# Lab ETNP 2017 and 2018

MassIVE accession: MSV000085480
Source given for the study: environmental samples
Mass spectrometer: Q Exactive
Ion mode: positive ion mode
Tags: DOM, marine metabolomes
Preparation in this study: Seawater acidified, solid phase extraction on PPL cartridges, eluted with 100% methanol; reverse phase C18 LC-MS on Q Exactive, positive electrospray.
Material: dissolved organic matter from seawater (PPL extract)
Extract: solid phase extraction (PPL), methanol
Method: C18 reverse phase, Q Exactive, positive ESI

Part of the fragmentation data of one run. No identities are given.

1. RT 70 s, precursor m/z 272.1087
272.1114:100 254.1012:10 231.0837:9 254.1396:8 240.0845:7 155.0639:7 212.1282:6 180.0655:5 213.1230:5 208.0974:5 212.0918:5 126.0552:5 181.0493:5 194.0815:5 135.0443:5 226.0703:4 208.0596:4 148.0749:4 110.0597:4 226.1201:4 142.0862:4 168.0646:4 180.1015:3 156.1026:3 144.0656:3 204.1028:3 196.0613:3 135.0808:3 198.1127:3 97.0286:3 111.0443:3 254.1756:3 209.0291:3 216.0162:3 83.0487:3 195.1137:3

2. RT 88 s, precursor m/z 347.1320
347.1310:100 187.0582:5 201.0737:4 287.0741:4 128.0707:4 315.1050:3 111.0441:3 283.1320:2 315.0708:2 245.0628:2 329.1144:2 153.0546:2 185.0420:2 329.1761:2 169.0488:2 112.0758:2 167.0696:2 109.0648:2 199.1117:2 99.0438:1 95.0492:1 119.0016:1 125.0600:1 320.9290:1 125.0711:1 138.0549:1

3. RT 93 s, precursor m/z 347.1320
347.1306:100 201.0735:4 187.0580:4 315.1552:4 128.0707:3 315.0679:3 287.0757:2 112.0758:2 297.1451:2 111.0443:2 125.0599:2 283.1300:2 245.0635:2 173.0956:2 95.0493:2 217.0690:2 241.0496:2 311.1638:1 288.9898:1 167.0700:1

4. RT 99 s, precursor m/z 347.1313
347.1308:100 187.0578:4 201.0735:4 83.0492:2 128.0706:2 112.0752:2 85.0283:2 142.0863:2 139.0751:2 138.0553:2 329.1119:2 297.1438:2 315.1572:1 195.1151:1 110.0598:1 109.0648:1 111.0441:1 99.0440:1 329.0752:1 124.0754:1 330.3870:1 95.0492:1 154.9352:1

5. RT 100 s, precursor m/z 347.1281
347.1290:100 187.0567:4 201.0728:4 111.0440:3 315.1539:3 283.1292:3 128.0706:3 95.0486:2 124.0753:2 315.1048:2 83.0489:2 109.0643:2 139.0755:1 153.0656:1 187.1088:1 99.0436:1 329.1118:1 199.0742:1 85.0283:1 136.0755:1 123.0798:1 105.0692:1 142.0861:1 135.0806:1 287.1399:1 110.0601:1 123.9534:1 116.0709:1

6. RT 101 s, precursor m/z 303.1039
303.1048:100 259.2027:3 98.0601:2 110.0602:2 182.0818:2 257.1527:2 125.0605:2 271.1303:2 199.1810:1 116.0703:1 185.0785:1 125.0712:1 114.1283:1 243.1365:1 295.1425:1 154.1226:1 268.0838:1 95.0492:1 135.0442:1 259.1431:1 183.1164:1 203.1057:1 111.0437:1 229.1229:1 146.0193:1 141.1680:1 99.0443:1 271.0786:1 93.0701:1 277.8575:1 255.0119:1

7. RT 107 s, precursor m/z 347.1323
347.1285:100 187.0573:4 201.0725:4 315.1544:2 83.0490:2 95.0489:2 201.0910:2 85.0283:2 142.0863:2 330.1526:2 100.0755:2 329.1118:2 187.1082:1 303.1670:1 121.0645:1 128.0706:1 110.0597:1 107.0495:1 83.9874:1

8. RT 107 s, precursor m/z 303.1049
303.1045:100 83.0494:3 285.1212:2 85.0286:2 163.0759:2 259.2031:2 111.0443:2 116.0704:2 167.0821:2 152.0710:2 87.0442:2 151.0748:2 81.0697:2 207.0645:2 139.0747:2 93.0703:2 153.0551:1 221.0446:1 201.0910:1 142.0862:1 156.1029:1 95.0492:1 99.0440:1 155.0848:1 113.0603:1 109.0651:1 123.0801:1 107.0856:1 155.0712:1 84.0445:1 185.0959:1 98.0602:1 179.0702:1 124.0753:1 148.0765:1 159.0797:1

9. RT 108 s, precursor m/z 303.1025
303.1044:100 152.0704:3 243.1353:3 167.0822:2 285.0894:2 259.2027:2 93.0699:2 133.0648:2 204.0840:2 259.1437:2 285.1546:2 116.0707:2 83.0492:2 85.0284:2 285.1197:2 125.0601:1 271.0807:1 211.1122:1 109.0648:1 123.0800:1 166.1001:1 111.0439:1 121.0659:1 161.0965:1 181.0861:1 157.0760:1 137.0601:1 153.0558:1 149.0968:1 163.0501:1

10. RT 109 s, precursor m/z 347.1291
347.1283:100 95.0491:3 142.0863:3 187.0572:3 201.0727:3 110.0600:2 83.0492:2 139.0754:2 329.1107:2 303.1339:2 111.0437:2 285.0945:2 297.1462:2 149.0592:2 91.0542:2 124.0752:2 154.9343:2 81.0699:1 167.0830:1 329.0747:1 169.0474:1

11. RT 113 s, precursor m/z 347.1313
347.1282:100 187.0570:3 201.0725:3 83.0490:3 110.0597:2 329.1108:2 329.1466:2 95.0488:2 109.0650:1 270.1111:1 121.0646:1 161.0592:1 195.0642:1 149.0599:1 98.0598:1 283.0809:1 285.0911:1 159.0799:1 111.0435:1 128.0706:1 124.0749:1 167.0697:1 296.9416:1 195.1162:1 153.0543:1 125.0592:1 135.0432:1 150.0912:1 116.0577:1

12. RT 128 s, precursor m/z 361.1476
361.1450:100 146.0812:6 343.1289:5 201.0737:5 128.0704:4 343.1624:4 126.0550:4 111.0443:4 301.0910:4 167.0701:4 127.0391:4 153.0548:4 343.0926:3 311.1248:3 185.0411:3 259.0797:3 114.0549:3 257.0996:3 110.0601:3 85.0284:3 97.0287:3 177.0902:3 135.0440:3 109.0646:3 125.0599:3 84.0445:3 156.0660:3 81.0700:2 175.0756:2 83.0492:2 124.0758:2 197.0957:2 205.0862:2 98.0603:2 191.0694:2 317.1895:2

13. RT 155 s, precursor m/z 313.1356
295.1280:100 296.1117:82 278.1027:55 250.1075:53 249.0732:48 249.1141:45 189.0900:45 203.1064:44 231.1009:42 268.1182:42 277.1104:40 161.0969:40 295.1667:40 163.0753:40 203.0700:38 159.0801:38 147.0802:37 175.0753:36 221.0785:36 135.0805:34 95.0490:33 133.1008:33 177.0903:32 109.0650:32 105.0699:31 217.0859:30 267.1339:30 208.0966:30 295.0827:30 236.0916:30 137.0597:29 161.0594:29 125.0597:29 119.0858:29 179.0702:29 175.1117:28

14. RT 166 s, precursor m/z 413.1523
395.1389:100 377.1218:70 331.1180:62 285.1120:59 349.1275:58 272.2006:57 243.1016:55 271.0970:52 229.0863:50 313.1071:48 396.1294:44 173.0961:43 378.1226:41 217.0858:40 215.1073:40 257.0812:40 208.1693:40 303.1232:39 259.0972:39 335.1165:39 289.1079:38 175.0756:37 95.0491:37 187.0754:37 227.1068:37 359.1138:36 231.1016:35 349.0907:35 257.1173:34 303.0866:33 83.0491:33 177.0902:32 137.0600:32 185.0959:32 321.0978:32 141.0547:31

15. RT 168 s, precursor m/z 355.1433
355.1409:100 337.1370:61 291.1245:46 273.1126:42 319.1211:41 338.1247:37 231.1014:35 95.0491:34 323.1242:34 217.0856:33 175.0749:33 189.0910:32 245.1163:30 245.0794:29 203.1064:28 173.0961:27 309.1403:27 320.1145:26 227.1068:26 109.0649:26 291.0881:25 259.0948:25 157.1013:25 203.0701:24 295.1276:23 201.0909:23 213.0909:22 105.0701:22 147.0805:22 263.0931:22 159.0809:21 187.0750:21 337.0887:21 277.1069:21 292.1194:20 163.0751:20

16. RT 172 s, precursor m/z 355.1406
355.1413:100 337.1360:88 291.1250:51 323.1242:46 273.1125:44 319.1199:42 203.1064:42 231.1006:40 338.1256:40 189.0907:37 161.0962:37 203.0699:34 187.1120:34 175.0752:33 227.1072:32 157.1011:32 277.1109:32 245.1173:32 213.0907:31 305.1127:31 201.0910:30 109.0648:30 217.0856:30 147.0806:28 185.0961:27 187.0759:27 259.0983:27 309.1384:27 163.0751:27 145.1015:27 295.1314:26 219.1007:26 83.0493:26 291.0870:25 173.0956:25 171.0795:25

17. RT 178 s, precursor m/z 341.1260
341.1215:100 323.1165:85 231.1013:56 217.0856:53 277.1079:52 305.1037:48 175.0749:45 295.1194:45 259.0952:45 189.0906:43 125.0598:38 323.1584:38 161.0963:38 324.1457:37 203.1062:37 173.0959:35 245.0791:32 157.1009:31 249.1099:31 191.1067:31 147.0806:29 263.0879:29 95.0491:28 131.0854:28 109.0649:28 235.0943:28 119.0854:27 203.0698:27 105.0697:26 159.0803:26 305.1405:26 259.1328:25 123.0802:25 205.0850:25 145.1011:25 324.1083:25

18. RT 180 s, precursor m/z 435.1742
435.1770:100 417.1668:24 417.1220:16 95.0491:15 403.1505:14 389.1671:11 418.1543:11 109.0649:10 135.0803:10 371.1534:10 385.1385:9 171.0801:9 99.0442:9 131.0855:9 137.0598:9 343.1208:9 121.0649:9 111.0441:8 399.1520:8 147.0807:8 93.0701:8 371.1143:8 153.0547:8 375.1526:8 227.1064:8 163.0756:8 215.1075:8 149.0597:8 201.0912:8 83.0493:8 119.0853:8 189.0910:8 357.1389:7 81.0699:7 161.0962:7 389.1251:7

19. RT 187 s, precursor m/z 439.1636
439.1590:100 421.1548:31 357.1339:28 403.1404:25 407.1430:22 375.1493:21 361.1324:18 255.1014:17 393.1619:17 343.1195:16 95.0492:16 227.1066:15 273.1126:15 339.1225:14 173.0962:14 283.1319:14 329.1387:14 269.1167:13 385.1299:13 257.1175:13 109.0649:13 216.8906:13 119.0854:12 311.1279:12 315.1236:12 175.0751:12 301.1087:12 161.0959:12 389.1288:12 201.0915:12 241.0860:12 83.0493:12 99.0440:11 375.1082:11 125.0598:11 313.1420:11

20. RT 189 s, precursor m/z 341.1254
323.1106:100 231.1015:95 277.1075:92 189.0909:88 217.0861:83 259.0964:77 305.1022:73 309.1085:69 175.0756:63 161.0959:59 305.1391:58 249.1108:57 323.1544:56 235.0943:56 263.0883:56 203.1068:55 324.1450:54 147.0804:53 295.1179:53 173.0961:52 191.1067:50 245.0800:49 175.1118:48 119.0856:48 109.0647:48 177.0905:46 259.1314:46 159.0804:45 205.1220:44 131.0856:43 203.0697:43 217.1217:43 95.0491:42 193.0849:42 161.0594:42 185.0956:42

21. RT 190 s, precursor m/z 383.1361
319.1182:100 365.1210:94 259.0968:84 301.1076:79 273.1127:78 347.1104:77 351.1148:63 231.1014:63 245.1169:62 217.0853:61 213.0909:60 337.1293:60 347.1518:59 287.1282:58 287.0920:57 301.1438:56 305.1042:56 203.1066:56 173.0961:53 277.1079:53 227.1062:52 366.1593:52 215.1066:52 185.0961:52 161.0961:51 241.1225:51 109.0647:50 157.1012:50 241.0860:47 229.1222:46 245.0788:46 189.0907:46 319.1552:46 291.1246:45 199.0754:44 199.1113:44

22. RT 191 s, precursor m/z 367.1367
349.1329:100 335.1254:93 303.1243:77 285.1124:63 322.1386:61 321.1350:61 257.1176:60 331.1180:58 215.1066:55 243.1009:50 317.1146:47 289.1101:46 201.0911:46 349.1732:45 229.1219:44 275.1289:40 199.1120:39 159.0806:38 331.1549:38 261.1134:37 173.0959:36 157.1012:36 350.1221:35 307.1236:35 161.0962:35 271.0978:34 185.0963:34 219.1004:33 145.1011:33 189.0904:32 229.0849:31 285.1482:31 159.1173:31 187.1113:31 119.0856:30 95.0491:29

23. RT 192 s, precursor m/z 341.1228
341.1184:100 277.1054:37 231.1012:36 217.0858:33 295.1148:30 323.1096:29 189.0911:29 173.0959:23 259.0958:22 305.0997:22 147.0807:22 203.1064:22 175.0753:21 324.1437:21 305.1378:20 109.0648:20 235.0952:20 245.0801:20 249.1105:19 163.0752:18 135.0803:18 161.0962:18 157.1009:18 145.1012:18 245.1175:17 263.0880:17 119.0855:17 203.0695:17 259.1330:16 187.1116:16 323.1544:16 207.1005:16 191.1064:15 133.1012:15 175.1113:15 281.0990:15

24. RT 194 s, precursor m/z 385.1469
349.1288:100 303.1231:98 243.1013:98 289.1073:90 321.1335:88 275.1276:86 201.0907:83 261.1120:79 215.1068:79 367.1358:78 350.1266:78 285.1120:74 275.0923:73 368.1365:72 229.0864:71 219.1010:70 247.0943:69 95.0490:68 257.1169:68 307.1194:67 229.1218:63 191.0699:62 189.0908:61 175.0749:61 173.0958:60 331.1179:60 271.0960:59 205.0863:57 163.0750:56 203.1065:56 123.0802:56 161.0962:56 187.1114:56 159.0804:55 135.0804:53 317.1007:52

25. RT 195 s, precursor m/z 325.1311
325.1289:100 261.1108:47 307.1223:43 173.0961:38 279.1235:35 215.1069:34 219.1007:33 201.0908:32 233.1163:29 159.0805:28 289.1090:28 307.1587:26 247.0938:26 145.1012:25 177.0907:25 147.0804:25 119.0854:24 243.1017:24 191.1065:23 175.1116:22 157.1013:22 159.1169:22 217.1221:21 107.0855:21 265.1102:20 109.0647:20 133.1012:20 205.0843:20 187.1114:20 131.0856:20 161.0959:20 189.0911:20 105.0699:20 293.1108:19 135.0804:19 203.1063:19

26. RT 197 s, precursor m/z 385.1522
243.1021:100 321.1347:99 303.1230:96 349.1296:96 261.1119:89 289.1074:86 201.0911:81 215.1069:81 367.1362:81 275.1277:78 307.1191:78 247.0956:72 161.0959:71 219.1014:70 173.0961:69 229.1226:66 308.1128:66 368.1380:65 189.0915:65 335.1126:64 95.0490:63 350.1272:62 175.0759:61 107.0857:60 339.1489:60 257.1167:59 177.0911:58 119.0856:58 135.0802:58 159.0808:58 109.0647:56 199.1116:56 233.0798:56 147.0804:54 83.0493:53 121.0645:53

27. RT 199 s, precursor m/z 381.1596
381.1569:100 363.1484:52 317.1396:40 349.1375:33 345.1343:32 299.1282:31 321.1422:28 303.1251:28 257.1168:27 229.1221:26 271.1332:26 215.1066:26 201.0909:23 157.1013:23 317.1039:22 243.1015:21 171.1169:21 173.0957:20 145.1013:20 199.1115:20 335.1534:20 203.1062:19 161.0962:19 243.1376:19 239.1071:19 289.1123:19 211.1125:19 285.1134:18 275.1286:17 363.1089:17 231.1009:17 109.0648:17 271.0988:16 185.0963:16 335.1122:16 187.1116:16

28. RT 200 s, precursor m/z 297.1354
297.1339:100 233.1169:99 279.1263:90 219.1006:84 191.1065:83 173.0961:80 177.0908:73 175.0876:73 261.1128:65 159.0805:65 119.0857:62 145.1013:62 191.0699:61 205.1220:58 163.0752:58 215.1059:55 201.0906:54 131.0854:50 135.0804:50 205.0848:50 107.0856:49 219.0652:49 147.0804:48 251.1266:46 93.0699:44 159.1168:43 109.0647:43 161.0962:41 105.0699:41 187.1121:40 149.0963:40 133.1010:39 187.0751:37 175.1114:37 123.0805:36 163.1119:36

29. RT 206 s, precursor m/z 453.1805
453.1768:100 403.1479:30 435.1733:28 417.1568:22 95.0491:20 375.1482:20 357.1349:19 371.1516:19 311.1277:18 389.1664:17 343.1170:17 389.1160:16 297.1129:16 211.1118:15 123.0805:15 269.1167:15 109.0649:15 255.1015:14 213.0910:14 93.0700:14 315.1235:13 421.1571:13 329.1386:13 239.1068:13 283.1327:13 255.1382:13 243.1020:13 325.1439:13 227.1070:13 121.0649:13 301.1090:12 265.1219:12 297.1489:12 283.0969:12 151.0750:12 199.1116:12

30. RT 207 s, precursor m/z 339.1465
339.1450:100 321.1366:75 275.1282:72 303.1234:49 215.1070:43 229.1221:42 290.1027:42 201.0909:41 293.1397:40 307.1269:39 173.0962:38 187.1116:37 233.1166:36 257.1177:35 261.1137:35 243.1014:35 159.1168:30 145.1013:30 161.0961:29 187.0752:29 159.0804:29 119.0855:29 189.0912:28 247.0944:27 109.0648:27 229.0864:26 203.1062:26 171.1169:26 322.1303:26 262.1079:25 279.1259:25 177.0906:24 175.0753:24 157.1012:24 275.0936:24 163.0753:23

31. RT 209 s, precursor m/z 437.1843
437.1871:100 419.1356:18 401.1649:13 419.1844:12 267.1027:12 109.0648:11 95.0490:11 227.1074:11 285.1127:11 375.1899:11 373.1240:11 405.1681:11 299.1281:10 313.1404:10 137.0598:10 157.1011:10 313.1094:10 341.1371:10 327.1550:9 345.1324:9 173.0962:9 147.0802:9 355.1556:9 161.0964:9 327.1286:9 105.0701:9 391.1338:9 121.0650:9 239.1067:9 341.1022:8 93.0701:8 267.1378:8 169.1013:8 269.1179:8 171.1167:8 253.1228:8

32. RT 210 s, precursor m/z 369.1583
369.1533:100 305.1387:71 351.1452:64 333.1336:63 287.1279:57 245.1171:54 273.1125:51 203.1062:50 259.1330:50 227.1070:47 231.1010:41 217.1217:39 189.0907:38 109.0648:38 259.0974:38 173.0958:37 199.1115:35 157.1011:35 291.1236:34 175.0753:33 315.1228:33 119.0854:33 171.1166:32 161.0963:31 241.1222:30 217.0855:30 323.1499:30 95.0491:30 185.0954:30 145.1013:29 147.0805:28 105.0699:28 163.0755:27 159.1168:27 255.1010:27 135.0806:27

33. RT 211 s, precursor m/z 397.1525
397.1473:100 333.1337:51 273.1123:46 379.1341:45 301.1073:41 287.1281:40 315.1226:39 227.1070:37 319.1183:36 361.1279:36 351.1448:32 245.1165:30 255.1023:30 213.0909:29 241.1227:28 347.1147:28 231.1019:27 109.0649:27 365.1257:27 229.1220:27 315.1598:27 95.0490:27 259.0966:26 187.1119:26 171.1166:25 291.1232:25 173.0959:25 215.1072:25 157.1010:24 199.1116:24 161.0963:24 271.1330:23 361.1662:23 241.0862:23 203.1062:23 175.0752:23

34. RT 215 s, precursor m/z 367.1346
367.1377:100 349.1293:44 303.1234:36 243.1015:31 321.1333:30 257.1166:28 215.1066:26 303.1596:24 229.1219:24 285.1125:24 349.1664:24 331.1544:23 261.1105:22 173.0961:21 331.1175:21 289.1080:21 171.1169:20 275.1281:19 285.1483:19 187.1118:19 201.0908:19 229.0862:18 271.1322:18 199.1116:18 159.0804:17 335.1210:17 157.1013:17 243.1381:16 161.0960:16 109.0649:16 203.1060:16 135.0802:16 259.1318:15 189.0909:15 119.0856:15 271.0975:15

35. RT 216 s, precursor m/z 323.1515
323.1512:100 305.1404:57 291.1358:55 259.1333:49 287.1284:37 217.0858:37 245.1159:37 217.1212:36 157.1012:36 231.1008:35 173.0962:34 305.1046:34 203.1055:34 189.0906:33 119.0855:33 161.0962:32 277.1099:32 199.1116:32 277.1448:31 145.1012:31 231.1377:31 171.1169:30 185.0957:28 241.1223:27 175.0751:27 159.1171:26 175.1117:26 159.0801:26 227.1066:26 143.0859:25 201.0904:25 133.1010:25 105.0697:23 213.1269:23 189.1271:23 147.0804:23

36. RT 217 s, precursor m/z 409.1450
409.1485:100 391.1398:41 345.1335:33 359.1583:30 285.1127:29 331.1182:29 391.1816:28 299.1284:27 373.1241:25 327.1239:25 257.1163:24 239.1077:24 363.1448:23 211.1120:21 285.1479:21 95.0490:20 303.1235:20 159.0801:20 271.1335:20 313.1071:20 215.1071:20 253.1224:20 173.0962:20 241.1226:20 373.1683:20 229.1223:19 327.1566:18 345.1710:18 377.1233:18 83.0493:18 213.0915:18 271.0996:17 355.1545:17 349.1298:17 199.1119:17 243.1014:17

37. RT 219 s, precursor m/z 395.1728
395.1705:100 377.1634:53 359.1493:49 331.1542:48 313.1433:46 271.1327:38 317.1398:34 285.1486:32 257.1179:31 331.1183:30 299.1280:29 377.1226:28 303.1227:28 173.0959:28 243.1381:27 253.1234:26 215.1063:26 285.1125:26 201.0910:25 289.1117:25 157.1012:24 363.1538:24 289.1437:24 349.1266:23 229.1216:23 271.0974:23 349.1669:23 185.0960:22 211.1119:22 231.1013:22 317.1027:22 109.0650:22 239.1073:22 105.0700:22 189.0904:22 169.1014:22

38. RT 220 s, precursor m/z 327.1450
327.1413:100 249.1117:67 231.1016:59 203.1065:55 189.0909:54 263.1278:52 309.1331:46 175.0751:37 161.0962:36 291.1225:36 245.1173:35 277.1071:35 217.1220:34 235.0957:34 221.1162:33 119.0855:33 310.1309:33 207.1007:31 147.0804:31 175.1116:30 203.0699:26 133.1013:26 135.0803:26 109.0647:24 159.1167:24 163.0757:24 159.0804:24 295.1184:24 281.1371:24 193.0859:24 185.0954:24 105.0700:24 217.0862:24 95.0491:22 157.1012:22 177.0910:22

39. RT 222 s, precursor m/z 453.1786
453.1749:100 435.1666:34 389.1615:26 311.1277:24 371.1502:23 375.1428:22 269.1177:21 159.0802:21 147.0804:20 95.0492:20 417.1513:20 109.0648:20 111.0439:19 83.0492:19 357.1333:19 121.0647:18 123.0804:18 297.1485:18 403.1402:17 227.1084:17 93.0700:17 421.1527:17 105.0699:17 297.1122:17 119.0854:17 283.1329:17 343.1540:17 133.1011:17 107.0854:17 211.1120:16 329.1390:16 163.0752:16 135.0805:16 287.1286:15 215.1068:15 393.1569:15

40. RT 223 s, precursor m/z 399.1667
322.1289:100 399.1611:96 340.1389:62 303.1225:60 229.1225:56 109.0650:52 236.1283:49 296.1495:48 215.1069:48 317.1382:47 257.1167:47 285.1121:47 201.0904:46 275.1279:46 261.1128:46 335.1496:45 280.1178:43 364.1454:43 243.1017:42 289.1073:41 203.1069:41 363.1405:41 187.1115:41 173.0958:40 95.0491:38 135.0805:37 189.0906:37 381.1537:37 121.0647:37 157.1009:36 163.0750:36 105.0700:36 233.1168:36 159.0806:36 321.1351:35 247.0957:35
